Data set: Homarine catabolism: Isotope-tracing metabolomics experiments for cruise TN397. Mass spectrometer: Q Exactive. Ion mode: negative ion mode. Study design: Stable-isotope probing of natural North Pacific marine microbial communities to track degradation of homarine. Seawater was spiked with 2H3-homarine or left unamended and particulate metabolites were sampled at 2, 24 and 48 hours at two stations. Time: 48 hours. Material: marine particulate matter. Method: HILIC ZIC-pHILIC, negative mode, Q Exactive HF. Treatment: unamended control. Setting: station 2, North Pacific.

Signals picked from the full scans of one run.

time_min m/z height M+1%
14.50 95.0240 5.1e5 -
14.51 101.0596 2.7e5 -
14.53 67.0289 3.7e5 -
14.53 91.0209 1.9e5 -
14.53 61.0272 1.6e5 -
14.55 137.9399 3.1e5 -
14.55 87.0076 2.9e5 -
14.56 133.0509 6.6e5 -
14.56 108.0192 5.1e5 -
14.56 158.0074 4.5e5 -
14.56 61.0173 4.3e5 -
14.58 184.0068 3.8e5 -
14.58 81.9519 3.3e5 -
14.61 93.0334 3.8e5 -
14.62 505.8563 6.2e5 -
14.62 226.8967 3.8e5 -
14.64 412.8318 6.5e5 -
14.64 152.0013 6.1e5 -
14.64 390.8626 5.5e5 -
14.65 100.9591 4.1e5 -
14.66 84.0080 4.6e5 -
14.68 174.9368 5.4e5 -
14.68 124.9539 4.2e5 -
14.70 61.1154 4.9e5 -
14.70 88.0029 3.9e5 -
14.70 73.0283 3.4e5 -
14.70 194.7831 2.5e5 -
14.71 150.0664 6.4e5 -
14.71 67.0289 3.8e5 -
14.74 61.0175 6.5e5 -
14.74 91.0210 3.4e5 -
14.77 115.0753 4.7e5 -
14.77 124.0559 2.1e5 -
14.80 87.0076 2.7e5 -
14.82 218.8935 3.3e5 -
14.82 213.0728 2.1e5 -
14.83 76.9688 2.1e5 -
14.83 314.8757 2.1e5 -
14.85 95.9790 2.2e5 -
14.86 118.9409 4.9e5 -
14.86 217.8970 2.8e5 -
14.86 114.0186 2.7e5 -
14.86 76.0028 2.6e5 -
14.86 61.0045 2.0e5 -
14.88 104.0243 1.7e5 -
14.89 134.0714 3.1e5 -
14.89 107.0369 2.2e5 -
14.91 255.2330 1.5e5 -
14.91 249.9702 1.3e5 -
14.94 214.0799 9.7e4 -
14.97 129.0911 1.0e5 -
14.97 254.8941 9.1e4 -
14.97 124.0571 7.6e4 -
14.99 108.0192 5.8e5 -
14.99 108.0556 2.5e5 -
14.99 138.0300 2.3e5 -
14.99 94.0035 2.1e5 -
14.99 135.0667 1.8e5 -
14.99 193.0727 1.6e5 -
14.99 112.0393 1.5e5 -
14.99 164.0822 1.4e5 -
14.99 159.0304 1.3e5 -
14.99 72.0079 1.3e5 -
14.99 117.0447 1.2e5 -
14.99 142.0402 1.2e5 -
14.99 178.0615 1.1e5 -
15.00 184.0624 1.5e5 -
15.00 108.0385 1.4e5 -
15.00 94.0399 9.9e4 -
15.02 61.9981 1.6e5 -
15.02 138.0187 1.3e5 -
15.02 129.0547 8.8e4 -
15.05 243.1000 8.1e4 -
15.08 184.9755 1.1e5 -
15.13 185.0461 7.6e4 -
15.13 188.0936 6.4e4 -
15.15 115.0026 5.1e4 -
15.16 155.0453 7.5e4 -
15.16 230.1046 7.3e4 -
15.18 95.0239 6.3e5 -
15.18 99.0188 4.3e5 -
15.18 139.0503 1.7e5 -
15.18 100.0392 1.7e5 -
15.18 80.9157 1.4e5 -
15.18 84.0272 1.3e5 -
15.18 204.0886 9.6e4 -
15.18 125.0711 7.1e4 -
15.18 147.0555 7.0e4 -
15.18 165.0406 6.9e4 -
15.18 109.0032 5.9e4 -
15.18 135.0383 5.6e4 -
15.18 187.0982 5.0e4 -
15.19 121.0509 6.5e5 -
15.19 159.0668 5.5e5 -
15.19 186.0779 4.0e5 -
15.19 149.0460 3.4e5 -
15.19 125.0346 3.4e5 -
15.19 144.0558 2.8e5 -
15.19 172.0621 2.8e5 -
15.19 96.0556 2.7e5 -
15.19 198.0781 2.4e5 -
15.19 94.0287 2.4e5 -
15.19 119.0240 2.3e5 -
15.19 146.0351 2.0e5 -
15.19 135.0554 2.0e5 -
15.19 190.0728 1.9e5 -
15.19 225.0892 1.4e5 -
15.19 185.0826 1.4e5 -
15.19 203.0933 1.3e5 -
15.19 191.0570 1.1e5 -
15.19 141.0296 1.1e5 -
15.19 155.0355 1.0e5 -
15.19 119.0352 9.0e4 -
15.19 154.0614 8.6e4 -
15.19 172.0701 8.4e4 -
15.19 199.0620 8.2e4 -
15.19 115.0502 7.7e4 -
15.19 149.0347 7.0e4 -
15.19 182.0465 5.8e4 -
15.19 177.0411 5.8e4 -
15.19 167.0568 5.7e4 -
15.19 108.0322 5.7e4 -
15.19 203.0569 5.7e4 -
15.19 119.0433 5.5e4 -
15.19 242.1047 5.5e4 -
15.19 229.0844 5.5e4 -
15.19 207.0883 5.4e4 -
15.21 183.0670 1.3e5 -
15.21 213.0890 8.5e4 -
15.21 94.9631 5.5e4 -
15.21 171.1383 5.0e4 -
15.22 128.9670 2.2e5 -
15.22 172.0509 7.6e4 -
15.22 112.0505 5.0e4 -
15.26 96.0317 5.1e4 -
15.29 66.0165 6.6e4 -
15.30 61.9981 9.8e4 -
15.30 124.0585 5.9e4 -
15.30 237.0893 5.2e4 -
15.33 89.9797 5.7e4 -
15.35 194.9301 8.3e4 -
15.36 213.0890 8.3e4 -
15.36 162.0301 5.6e4 -
15.38 82.0286 6.5e5 -
15.38 93.0195 7.4e4 -
15.38 210.9079 7.1e4 -
15.38 127.0139 5.6e4 -
15.38 153.0296 5.2e4 -
15.39 131.0434 6.3e4 -
15.39 61.0430 5.6e4 -
15.42 237.1241 5.7e4 -
15.42 115.0026 5.1e4 -
15.47 61.0365 8.7e4 -
15.49 167.0567 5.9e4 -
15.49 123.0666 5.7e4 -
15.49 136.0142 5.5e4 -
15.50 112.0505 6.0e4 -
15.50 129.0184 5.3e4 -
15.52 61.0271 8.7e4 -
15.54 61.0025 1.3e5 -
15.54 137.0459 1.1e5 -
15.54 93.0002 6.5e4 -
15.54 134.0544 5.0e4 -
15.55 95.0239 5.9e5 -
15.55 98.0348 1.9e5 -
15.55 103.0290 5.6e4 -
15.60 213.0890 7.2e4 -
15.60 141.0659 6.0e4 -
15.63 166.0536 2.0e5 -
15.65 175.0241 1.8e5 -
15.65 61.0430 5.3e4 -
15.66 92.9588 7.4e4 -
15.74 168.0407 5.5e4 -
15.75 205.1594 5.9e4 -
15.75 242.1047 5.0e4 -
15.79 116.9274 4.3e5 -
15.79 237.8709 9.5e4 -
15.79 162.8926 5.8e4 -
15.79 182.0564 5.2e4 -
15.80 238.8699 1.1e5 -
15.80 242.8728 7.3e4 -
15.80 239.8713 6.8e4 -
15.82 158.0544 6.8e4 -
15.83 119.0240 1.9e5 -
15.83 234.8719 1.1e5 -
15.85 240.8707 1.4e5 -
15.85 236.8701 5.5e4 -
15.88 65.9973 4.3e5 -
15.88 69.0082 3.3e5 -
15.88 61.0271 9.4e4 -
15.88 93.0195 6.3e4 -
15.90 141.0006 9.0e4 -
15.90 109.0033 5.2e4 -
15.90 126.0186 5.1e4 -
15.97 213.0890 7.7e4 -
15.97 237.0893 6.3e4 -
15.97 119.0478 5.8e4 -
15.99 107.0240 6.6e5 6
15.99 150.0664 6.5e5 6
15.99 110.0348 6.5e5 -
15.99 157.0511 6.3e5 -
15.99 93.0082 6.1e5 -
15.99 124.0506 5.9e5 -
15.99 171.0669 5.5e5 10
15.99 175.0618 5.1e5 -
15.99 162.0665 4.2e5 -
15.99 121.0396 4.2e5 -
15.99 116.0243 3.4e5 -
15.99 89.0133 3.2e5 -
15.99 177.0775 2.9e5 -
15.99 160.0508 2.7e5 -
15.99 146.0714 2.6e5 -
15.99 152.0457 2.3e5 -
15.99 94.0286 2.3e5 -
15.99 110.0429 2.0e5 -
15.99 202.0730 2.0e5 -
15.99 173.0461 2.0e5 -
15.99 135.0302 1.7e5 -
15.99 150.0300 1.7e5 -
15.99 216.0888 1.7e5 -
15.99 119.0604 1.6e5 -
15.99 188.0572 1.5e5 -
15.99 200.0937 1.4e5 -
15.99 137.0459 1.4e5 -
15.99 174.0779 1.3e5 -
15.99 191.0932 1.3e5 -
15.99 210.0781 1.2e5 -
15.99 156.0558 1.2e5 -
15.99 95.0603 1.1e5 -
15.99 176.0822 1.1e5 -
15.99 200.0574 8.6e4 -
15.99 205.0727 8.6e4 -
15.99 176.0571 8.5e4 -
15.99 146.0462 8.2e4 -
15.99 168.0771 7.8e4 -
15.99 185.0462 7.4e4 -
15.99 85.0031 7.0e4 -
15.99 188.0936 7.0e4 -
15.99 255.0999 6.8e4 -
15.99 131.0605 6.5e4 -
15.99 61.0049 6.3e4 -
15.99 218.1046 5.7e4 -
15.99 190.0616 5.7e4 -
15.99 153.0660 5.3e4 -
15.99 88.0392 5.3e4 -
15.99 182.0565 5.3e4 -
15.99 139.0615 5.1e4 -
15.99 83.0320 5.0e4 -
16.00 165.0774 1.4e5 -
16.00 201.0777 1.2e5 -
16.00 142.0401 1.2e5 -
16.00 169.0512 1.1e5 -
16.00 228.0889 1.0e5 -
16.00 176.0459 1.0e5 -
16.00 115.0290 9.8e4 -
16.00 158.0351 9.5e4 -
16.00 199.0620 8.6e4 -
16.00 172.0509 8.0e4 -
16.00 199.0734 6.9e4 -
16.00 68.0242 6.1e4 -
16.00 187.0984 5.2e4 -
16.00 232.0838 5.0e4 -
16.02 61.0360 8.9e4 -
16.02 92.0130 6.7e4 -
16.02 164.0569 5.4e4 -
16.02 153.0297 5.2e4 -
16.06 102.0549 7.2e4 -
16.06 211.9115 5.2e4 -
16.09 123.0553 6.4e5 -
16.09 86.0235 6.1e5 -
16.09 138.0663 3.4e5 -
16.09 84.0191 3.1e5 -
16.09 96.0556 2.7e5 -
16.09 161.0824 1.4e5 -
16.09 162.0777 1.2e5 -
16.09 61.0037 9.8e4 -
16.09 137.0540 8.7e4 -
16.09 239.1053 7.4e4 -
16.09 218.0680 6.4e4 -
16.09 89.9797 6.2e4 -
16.09 112.0505 5.7e4 -
16.11 133.0132 5.4e4 -
16.13 182.0466 5.9e4 -
16.14 211.0734 6.9e4 -
16.14 229.0842 6.2e4 -
16.14 220.0836 5.4e4 -
16.16 156.9422 6.0e4 -
16.17 180.0772 6.9e4 -
16.17 124.0587 5.4e4 -
16.19 107.0239 4.6e5 -
16.19 155.0453 5.1e4 -
16.23 121.0590 6.9e4 -
16.28 126.0298 8.9e4 -
16.28 94.9631 5.7e4 -
16.29 61.0007 5.8e5 -
16.29 217.0725 7.6e4 -
16.29 108.0322 6.0e4 -
16.29 119.0433 5.5e4 -
16.31 66.0165 7.9e4 -
16.33 76.9902 4.2e5 -
16.33 241.0843 6.6e4 -
16.34 97.9583 1.6e5 -
16.34 118.9409 1.0e5 -
16.34 138.9366 9.0e4 -
16.34 109.0507 5.1e4 -
16.36 136.9390 5.9e5 -
16.36 147.0667 4.4e5 -
16.36 119.0240 2.9e5 -
16.36 137.0346 2.6e5 -
16.36 134.8936 2.2e5 -
16.36 137.9397 1.7e5 -
16.36 135.0666 1.7e5 -
16.36 152.9167 1.6e5 -
16.36 78.9177 1.3e5 -
16.36 151.0504 1.2e5 -
16.36 213.0890 1.1e5 -
16.36 116.0342 9.4e4 -
16.36 149.0347 8.0e4 -
16.36 136.8908 7.5e4 -
16.36 219.0883 6.3e4 -
16.36 112.0505 5.8e4 -
16.36 127.0139 5.6e4 -
16.37 111.0553 6.4e5 -
16.37 99.0188 4.3e5 -
16.37 111.0189 3.2e5 -
16.37 166.0614 1.9e5 -
16.37 120.0192 1.9e5 -
16.37 96.0079 1.9e5 -
16.37 123.0189 1.8e5 -
16.37 127.0502 1.4e5 -
16.37 107.0368 1.4e5 -
16.37 160.0620 1.2e5 -
16.37 151.0616 1.0e5 -
16.37 232.0838 6.3e4 -
16.37 153.0296 5.9e4 -
16.37 123.0665 5.5e4 -
16.37 226.0733 5.4e4 -
16.39 107.0239 6.2e5 -
16.39 93.0082 5.8e5 -
16.39 97.0396 5.6e5 -
16.39 189.0776 2.9e5 -
16.39 113.0345 2.3e5 -
16.39 140.0455 1.9e5 -
16.39 104.0243 1.7e5 -
16.39 158.0463 1.7e5 -
16.39 117.0197 1.5e5 -
16.39 101.0345 1.2e5 -
16.39 191.0568 1.1e5 -
16.39 93.0446 1.0e5 -
16.39 61.0271 9.6e4 -
16.39 147.0555 8.0e4 -
16.39 132.0386 8.0e4 -
16.39 141.0659 6.2e4 -
16.39 103.0290 5.8e4 -
16.39 215.0936 5.3e4 -
16.39 137.0710 5.2e4 -
16.40 177.0410 6.9e4 -
16.43 176.0458 1.1e5 -
16.43 168.0407 8.1e4 -
16.43 167.0567 7.0e4 -
16.43 141.0295 5.7e4 -
16.43 119.0478 5.5e4 -
16.43 124.0586 5.3e4 -
16.45 61.0174 4.9e5 -
16.47 211.0734 7.4e4 -
16.47 164.0651 6.3e4 -
16.48 61.0165 6.2e5 -
16.48 123.0301 8.0e4 -
16.50 61.9981 1.2e5 -
16.50 94.0399 1.0e5 -
16.50 158.0544 5.8e4 -
16.50 99.0076 5.1e4 -
16.51 85.0395 8.0e4 -
16.56 213.0890 6.5e4 -
16.57 73.0157 3.1e5 -
16.59 228.0696 6.6e4 -
16.61 241.0845 5.1e4 -
16.62 157.0112 6.6e4 -
16.64 133.9841 1.6e5 -
16.65 61.0008 4.5e5 -
16.67 99.0188 4.2e5 -
16.67 61.0359 9.7e4 -
16.68 203.0569 6.1e4 -
16.68 205.1593 5.7e4 -
16.70 214.0801 7.3e4 -
16.72 61.0270 9.0e4 -
16.72 170.0465 6.0e4 -
16.73 93.0334 2.9e5 -
16.73 141.0296 7.7e4 -
16.73 227.0576 5.1e4 -
16.75 95.0239 5.8e5 -
16.75 89.9797 5.5e4 -
16.76 66.0165 7.5e4 -
16.76 199.0734 6.0e4 -
16.76 123.0382 5.8e4 -
16.76 141.0658 5.2e4 -
16.79 214.0807 8.8e4 -
16.81 61.0271 1.1e5 -
16.84 96.9589 5.9e5 -
16.84 188.0936 6.1e4 -
